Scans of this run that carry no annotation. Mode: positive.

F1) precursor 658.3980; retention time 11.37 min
strong (>30%): 509.277
medium (5-30%): 150.125 151.131 241.145 349.198 453.210 510.280 511.289 531.266 544.253 599.251 616.187 622.391 658.388

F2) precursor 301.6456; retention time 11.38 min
strong (>30%): 281.133 290.136
medium (5-30%): 154.935 165.981 168.885 221.161 258.245 258.277 263.121 269.034 272.132 284.891 288.149 293.189

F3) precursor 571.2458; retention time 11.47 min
strong (>30%): 531.261 532.265
medium (5-30%): 186.121 244.158 325.237 343.870 361.843 512.502 525.251 533.143 543.247 549.267 561.276 571.249

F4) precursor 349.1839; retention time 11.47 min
strong (>30%): 349.186
medium (5-30%): 197.940 223.113 264.276 281.138 303.122 309.220 317.662 328.151 335.292 347.177 347.303
weak (<5%): 312.005

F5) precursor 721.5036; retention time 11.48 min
strong (>30%): 721.498
medium (5-30%): 120.001 365.129 366.881 379.933 413.060 531.266 532.271 533.281 579.584 666.158 666.487 674.748 719.615

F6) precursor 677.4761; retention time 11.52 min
strong (>30%): 677.480
medium (5-30%): 135.016 189.141 265.951 306.942 334.702 369.986 430.112 531.258 532.253 533.286 569.761 594.756 643.924

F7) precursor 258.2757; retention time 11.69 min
strong (>30%): 129.059 145.124 147.000 171.130 174.900 201.125 205.864 214.925 216.067 218.123 232.002 249.895 258.278

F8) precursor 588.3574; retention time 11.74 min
strong (>30%): 304.260 305.260
medium (5-30%): 306.266 309.222 309.251 317.049 337.906 367.270 371.148 371.746 425.954 426.821 451.725 479.856

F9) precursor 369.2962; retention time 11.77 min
strong (>30%): 369.296
medium (5-30%): 109.104 135.005 245.934 287.261 297.226 302.963 309.279 322.079 331.672 338.250 339.239 346.073 357.164

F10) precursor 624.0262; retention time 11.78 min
strong (>30%): 622.030
medium (5-30%): 393.968 413.974 477.989 540.006 558.021
weak (<5%): 204.976 316.949 331.954 351.961 352.940 475.988 541.007 602.020

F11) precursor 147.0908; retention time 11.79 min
strong (>30%): 110.061 116.064 133.964 134.096 135.104 136.105 147.091
medium (5-30%): 105.953 107.077 108.082 120.084 122.018 122.099 124.013

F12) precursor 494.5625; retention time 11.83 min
strong (>30%): 494.565
medium (5-30%): 134.998 196.953 200.950 260.893 270.305 281.879 288.921 313.191 338.239 358.897 419.264 452.669 466.995

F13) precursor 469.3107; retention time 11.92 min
strong (>30%): 469.314
medium (5-30%): 134.998 173.072 199.000 270.986 272.844 296.841 404.245 427.326 429.303 448.886 466.533 467.227 467.532

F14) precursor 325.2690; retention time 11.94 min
strong (>30%): 325.270
medium (5-30%): 136.119 220.909 277.085 278.939 281.081 282.932 285.277 286.312 297.929 308.139 308.188 309.153
weak (<5%): 281.151

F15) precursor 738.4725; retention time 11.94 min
strong (>30%): 738.470
medium (5-30%): 133.085 183.205 184.068 263.167 270.986 340.905 384.837 473.031 513.778 556.523 674.334 697.508 735.485

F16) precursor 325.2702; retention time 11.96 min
strong (>30%): 325.269
medium (5-30%): 266.104 286.300 287.318 310.144 322.279
weak (<5%): 186.920 249.254

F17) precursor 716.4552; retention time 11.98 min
strong (>30%): 184.073 716.457
medium (5-30%): 155.175 158.964 194.117 215.143 226.953 426.327 568.317 630.545 631.150 667.452 712.627 714.476

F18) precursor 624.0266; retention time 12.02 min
strong (>30%): 622.028
medium (5-30%): 329.956 331.951 393.974 413.977 416.960 455.983 475.987 477.988 540.003 540.993 558.009
weak (<5%): 267.942 391.973

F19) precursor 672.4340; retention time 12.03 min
strong (>30%): 672.432
medium (5-30%): 124.080 133.085 200.956 262.919 287.686 364.289 366.766 391.278 464.825 538.312 583.265 595.698 605.996

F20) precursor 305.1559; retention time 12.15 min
strong (>30%): 305.157
medium (5-30%): 161.129 182.874 220.906 229.900 247.886 261.935 280.851 285.022 303.181

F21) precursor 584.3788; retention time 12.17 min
strong (>30%): 584.381
medium (5-30%): 141.167 177.107 228.198 259.946 270.983 359.213 362.912 436.288 448.933 490.760 581.915 582.367 582.420

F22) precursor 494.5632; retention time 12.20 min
strong (>30%): 494.565
medium (5-30%): 158.959 184.076 221.155 242.284 266.253 270.315 420.373 493.046
weak (<5%): 288.913 348.235 352.803 380.814 412.805

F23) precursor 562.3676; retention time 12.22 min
strong (>30%): 562.366
medium (5-30%): 101.063 173.075 223.014 233.103 237.957 332.216 335.963 347.263 388.884 412.870 501.541 523.965 560.408

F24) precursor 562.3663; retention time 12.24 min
strong (>30%): 562.369
medium (5-30%): 560.426
weak (<5%): 102.064 158.959 183.057 287.919 406.706 429.856 526.711 540.989 546.418 559.421 560.374 560.389

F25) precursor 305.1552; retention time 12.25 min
strong (>30%): 305.157
medium (5-30%): 182.966 218.923 238.049 260.199 296.088

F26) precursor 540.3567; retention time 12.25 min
strong (>30%): 540.352
medium (5-30%): 135.000 199.090 200.956 262.126 281.308 339.335 406.973 450.845 472.962 473.863 481.728 537.587 538.602

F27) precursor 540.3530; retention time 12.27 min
strong (>30%): 540.356
medium (5-30%): 133.090 270.967 417.737 424.854 432.808 526.953 530.376 533.764 536.568 537.574
weak (<5%): 262.919 299.305 538.561

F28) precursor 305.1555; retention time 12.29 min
strong (>30%): 305.157
medium (5-30%): 154.962 193.995 226.916 247.892 250.995 259.163 284.190 296.222

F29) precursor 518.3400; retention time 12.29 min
strong (>30%): 518.344
medium (5-30%): 173.080 190.128 220.951 292.925 330.119 380.834 393.861 432.878 457.909 515.384 516.398 516.783 516.837

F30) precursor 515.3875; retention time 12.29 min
strong (>30%): 221.137 226.955 235.969 281.238 388.273 415.244 420.239 430.199 447.909 513.262 515.390
medium (5-30%): 209.095 497.125

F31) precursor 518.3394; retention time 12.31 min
strong (>30%): 518.343
medium (5-30%): 179.067 217.051 480.074 515.398
weak (<5%): 321.269 351.321 366.051 426.307 431.831 448.815 515.355 515.951 516.362

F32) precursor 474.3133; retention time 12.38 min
strong (>30%): 474.314
medium (5-30%): 140.963 179.968 184.076 200.953 270.285 270.976 336.932 368.040 393.367 419.227 434.258 471.325 472.468

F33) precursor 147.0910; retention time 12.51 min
strong (>30%): 135.104
medium (5-30%): 103.956 105.056 105.952 107.073 116.971 120.081 121.963 130.060 131.961 132.067 134.097 144.985 147.090

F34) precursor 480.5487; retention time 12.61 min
strong (>30%): 480.548
medium (5-30%): 151.097 158.964 181.086 256.291 257.296 277.907 341.244 371.808 435.840 437.903 442.346 478.232 478.362

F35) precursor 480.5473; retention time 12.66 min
strong (>30%): 480.550
medium (5-30%): 142.936 200.967 239.233 242.293 245.857 256.298 260.948 276.873 276.933 312.304 316.819 334.284 397.111

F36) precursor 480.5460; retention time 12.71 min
strong (>30%): 480.549
medium (5-30%): 118.972 184.891 218.917 228.165 344.864 411.166 441.299 442.823 444.286 448.192 478.280 478.528
weak (<5%): 342.238

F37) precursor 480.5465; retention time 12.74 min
strong (>30%): 480.547
medium (5-30%): 154.096 184.077 228.261 256.310 287.970 349.142 353.256 364.894 419.285 443.137 478.302 478.371 478.515

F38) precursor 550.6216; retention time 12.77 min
strong (>30%): 200.953 216.934 242.854 280.888 296.321 366.885 414.843 467.009 481.004 484.949 485.453 511.238 548.622 548.832

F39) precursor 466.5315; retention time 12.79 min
strong (>30%): 466.536
medium (5-30%): 173.079 238.928 242.284 243.292 260.958 285.923 296.263 331.209 374.846 381.316 442.149 454.224 458.178

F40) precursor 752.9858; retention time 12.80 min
strong (>30%): 752.988
medium (5-30%): 200.949 218.916 243.941 413.854 610.527 612.534 694.510 697.514 709.514 711.539 749.448 749.559 750.514

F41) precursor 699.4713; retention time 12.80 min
strong (>30%): 699.477
medium (5-30%): 120.965 135.005 184.074 226.952 227.949 261.968 264.276 366.934 420.700 616.986 634.997 655.363 659.289

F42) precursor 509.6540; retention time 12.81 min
strong (>30%): 226.945 240.265 270.312 275.071 287.814 287.973 303.909 337.969 341.207 427.150 441.362 449.798 487.832 507.254

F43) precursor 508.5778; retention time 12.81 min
strong (>30%): 508.579
medium (5-30%): 129.983 170.018 201.021 220.933 226.958 237.110 256.301 257.299 271.321 360.867 394.407 475.420 506.562

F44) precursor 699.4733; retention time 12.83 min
strong (>30%): 699.475
medium (5-30%): 95.090 113.063 158.967 173.073 226.949 230.972 306.901 310.944 311.297 328.833 424.895 563.135 659.308

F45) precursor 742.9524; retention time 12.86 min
strong (>30%): 184.072 708.462 709.473
medium (5-30%): 95.086 150.130 200.956 281.929 382.299 577.546 602.621 629.696 708.972 709.963 740.550

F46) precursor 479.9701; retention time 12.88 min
strong (>30%): 117.958 135.000 150.129 162.905 190.919 212.089 216.919 226.946 275.044 300.850 345.910 354.285 412.846 479.974

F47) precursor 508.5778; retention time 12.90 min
strong (>30%): 508.578
medium (5-30%): 123.119 157.018 226.949 232.102 242.287 270.312 278.099 302.945 369.210 378.840 387.775 407.236 415.767

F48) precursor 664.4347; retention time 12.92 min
strong (>30%): 270.865 342.264 574.519 609.512 662.456
medium (5-30%): 142.028 158.962 258.910 341.344 383.831 390.945 394.894 608.893 661.947

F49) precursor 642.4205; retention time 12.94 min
strong (>30%): 159.116 176.995 226.958 244.983 301.220 304.969 311.296 315.036 334.200 576.894 627.616 634.114 639.414 640.600

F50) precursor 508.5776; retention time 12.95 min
strong (>30%): 175.038 184.984 185.987 200.208 254.297 256.308 310.846 372.934 375.055 375.957 381.303 382.332 468.293 506.565

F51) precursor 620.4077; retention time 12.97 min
strong (>30%): 415.980 540.015 617.571 618.440
medium (5-30%): 216.926 219.217 226.953 355.849 373.952 411.982 477.993 554.953 568.690 605.607

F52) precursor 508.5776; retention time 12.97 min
strong (>30%): 129.982 184.898 186.126 240.268 242.851 256.303 284.918 337.848 369.203 405.688 425.014 501.881 506.471 506.564

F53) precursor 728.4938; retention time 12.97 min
strong (>30%): 164.014 184.074 320.866 587.538 589.564 685.440 686.454 726.556 728.502
medium (5-30%): 185.080 264.231 502.340 586.497 664.949

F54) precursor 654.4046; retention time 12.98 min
strong (>30%): 620.415 620.917 621.419
medium (5-30%): 132.965 158.967 192.915 200.961 226.951 253.108 259.182 610.957 620.047 622.284 654.413

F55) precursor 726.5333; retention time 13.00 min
strong (>30%): 158.963 226.952 589.556 685.435 686.427 724.519 726.543
medium (5-30%): 97.101 111.120 217.110 289.285 521.939 687.447 724.566

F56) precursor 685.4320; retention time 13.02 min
strong (>30%): 685.438
medium (5-30%): 90.980 150.129 158.965 192.926 226.949 243.944 261.131 420.884 479.852 583.890 599.395 617.507 683.427

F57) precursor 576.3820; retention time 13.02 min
strong (>30%): 576.384
medium (5-30%): 144.076 218.914 246.978 248.024 251.177 254.281 296.914 315.002 371.167 500.726 537.582 573.436 573.901

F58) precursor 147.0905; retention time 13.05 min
strong (>30%): 135.103
medium (5-30%): 103.955 105.954 120.081 121.964 122.099 123.963 131.960 134.098 135.985
weak (<5%): 93.100 106.062 132.966 147.090

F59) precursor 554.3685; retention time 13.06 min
strong (>30%): 554.371
medium (5-30%): 551.620
weak (<5%): 177.115 250.084 268.956 403.262 406.951 420.888 428.253 535.531 544.875 552.324 552.492 552.638

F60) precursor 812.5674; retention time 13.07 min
strong (>30%): 150.127 184.073
medium (5-30%): 135.104 151.128 185.072 200.953
weak (<5%): 134.095 134.998 136.101 152.130 162.938 186.077 342.889 810.667

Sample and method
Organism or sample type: Streptococcus mitis
MS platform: maXis
Sample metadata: material: biofilm extract
Project: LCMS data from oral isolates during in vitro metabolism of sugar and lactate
